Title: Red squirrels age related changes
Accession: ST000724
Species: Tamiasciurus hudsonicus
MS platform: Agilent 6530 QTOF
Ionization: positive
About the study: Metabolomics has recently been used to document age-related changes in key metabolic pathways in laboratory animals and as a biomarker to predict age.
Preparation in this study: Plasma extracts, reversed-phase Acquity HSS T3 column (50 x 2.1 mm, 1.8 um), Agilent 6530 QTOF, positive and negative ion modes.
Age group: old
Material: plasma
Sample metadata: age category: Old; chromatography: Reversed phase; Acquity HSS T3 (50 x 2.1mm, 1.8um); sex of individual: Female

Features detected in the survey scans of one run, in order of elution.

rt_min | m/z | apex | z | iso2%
22.74 | 423.763 | 3.3e3 | - | -
22.74 | 305.248 | 1.8e4 | 1 | -
22.74 | 339.289 | 1.7e4 | 1 | -
22.74 | 760.475 | 1.5e4 | 1 | 59
22.74 | 421.782 | 1.5e4 | 2 | -
22.74 | 644.394 | 1.1e4 | 1 | -
22.74 | 441.296 | 7.0e3 | - | -
22.74 | 496.360 | 6.4e3 | - | -
22.74 | 713.435 | 6.3e3 | - | -
22.74 | 361.170 | 4.4e3 | - | -
22.74 | 685.443 | 3.1e3 | - | -
22.75 | 746.460 | 1.9e4 | 1 | -
22.75 | 698.438 | 1.9e4 | 1 | -
22.75 | 782.463 | 1.5e4 | 1 | -
22.75 | 772.475 | 1.3e4 | 1 | -
22.75 | 740.447 | 1.2e4 | 1 | -
22.75 | 693.455 | 1.1e4 | - | -
22.75 | 692.446 | 9.9e3 | - | -
22.75 | 678.446 | 9.5e3 | 1 | -
22.75 | 728.447 | 8.8e3 | 1 | -
22.75 | 742.456 | 7.1e3 | 1 | 104
22.75 | 634.418 | 7.1e3 | 1 | -
22.75 | 717.447 | 7.0e3 | - | -
22.75 | 784.479 | 7.0e3 | 1 | 87
22.75 | 774.487 | 6.9e3 | 1 | 81
22.75 | 656.399 | 6.4e3 | 1 | -
22.75 | 794.473 | 5.4e3 | 1 | -
22.75 | 522.356 | 5.2e3 | 1 | -
22.75 | 338.243 | 4.7e3 | - | -
22.75 | 764.473 | 4.5e3 | 1 | -
22.75 | 792.498 | 4.1e3 | - | -
22.75 | 629.437 | 3.8e3 | - | -
22.75 | 958.562 | 3.3e3 | - | -
22.75 | 545.389 | 3.1e3 | - | -
22.76 | 599.435 | 1.8e4 | - | -
22.76 | 281.248 | 1.7e4 | 1 | -
22.76 | 822.551 | 1.7e4 | 1 | -
22.76 | 730.450 | 1.6e4 | 1 | -
22.76 | 902.554 | 1.6e4 | - | -
22.76 | 664.429 | 1.6e4 | - | -
22.76 | 882.546 | 1.6e4 | - | -
22.76 | 866.533 | 1.5e4 | 1 | -
22.76 | 660.418 | 1.3e4 | 1 | -
22.76 | 658.411 | 1.0e4 | 1 | -
22.76 | 694.444 | 9.1e3 | 1 | -
22.76 | 636.424 | 8.9e3 | 1 | -
22.76 | 714.438 | 8.8e3 | 1 | -
22.76 | 738.444 | 8.6e3 | 1 | -
22.76 | 682.425 | 8.4e3 | - | -
22.76 | 335.167 | 8.2e3 | - | -
22.76 | 750.470 | 6.7e3 | 1 | 64
22.76 | 788.501 | 6.6e3 | - | -
22.76 | 768.461 | 6.5e3 | 1 | -
22.76 | 800.490 | 6.1e3 | 1 | -
22.76 | 263.237 | 5.9e3 | - | -
22.76 | 818.524 | 5.6e3 | 1 | -
22.76 | 766.472 | 5.3e3 | 1 | -
22.76 | 754.462 | 5.2e3 | 1 | -
22.76 | 697.437 | 5.0e3 | - | -
22.76 | 940.562 | 4.9e3 | 1 | -
22.76 | 778.484 | 4.9e3 | 1 | 84
22.76 | 684.427 | 4.6e3 | - | -
22.76 | 796.482 | 4.4e3 | 1 | 82
22.76 | 646.407 | 4.1e3 | - | -
22.76 | 341.163 | 4.0e3 | - | -
22.76 | 877.716 | 3.7e3 | - | -
22.76 | 962.567 | 3.3e3 | - | -
22.76 | 330.165 | 2.9e3 | - | -
22.77 | 680.448 | 1.9e4 | 1 | -
22.77 | 666.433 | 1.8e4 | 1 | 30
22.77 | 924.561 | 1.0e4 | - | -
22.77 | 770.464 | 1.0e4 | 1 | -
22.77 | 918.556 | 8.1e3 | - | -
22.77 | 632.407 | 7.6e3 | - | -
22.77 | 802.503 | 6.9e3 | - | -
22.77 | 954.560 | 6.2e3 | 1 | -
22.77 | 362.191 | 6.0e3 | - | -
22.77 | 921.554 | 5.5e3 | - | -
22.77 | 723.454 | 5.4e3 | - | -
22.77 | 749.469 | 5.2e3 | - | -
22.77 | 934.557 | 5.1e3 | 1 | -
22.77 | 376.172 | 5.0e3 | - | -
22.77 | 436.769 | 4.9e3 | - | -
22.77 | 369.347 | 4.1e3 | - | -
22.77 | 631.445 | 4.0e3 | - | -
22.77 | 950.554 | 3.6e3 | - | -
22.77 | 520.344 | 3.6e3 | - | -
22.77 | 976.557 | 3.3e3 | - | -
22.77 | 365.199 | 3.1e3 | - | -
22.78 | 756.466 | 1.1e4 | 1 | -
22.78 | 849.555 | 1.1e4 | - | -
22.78 | 724.451 | 9.8e3 | 1 | -
22.78 | 899.553 | 7.5e3 | - | -
22.78 | 477.353 | 6.6e3 | - | -
22.78 | 936.558 | 6.1e3 | 1 | -
22.78 | 952.554 | 5.2e3 | 1 | -
22.78 | 160.101 | 4.9e3 | - | -
22.78 | 325.212 | 4.6e3 | - | -
22.78 | 874.768 | 4.5e3 | - | -
22.78 | 445.760 | 4.0e3 | - | -
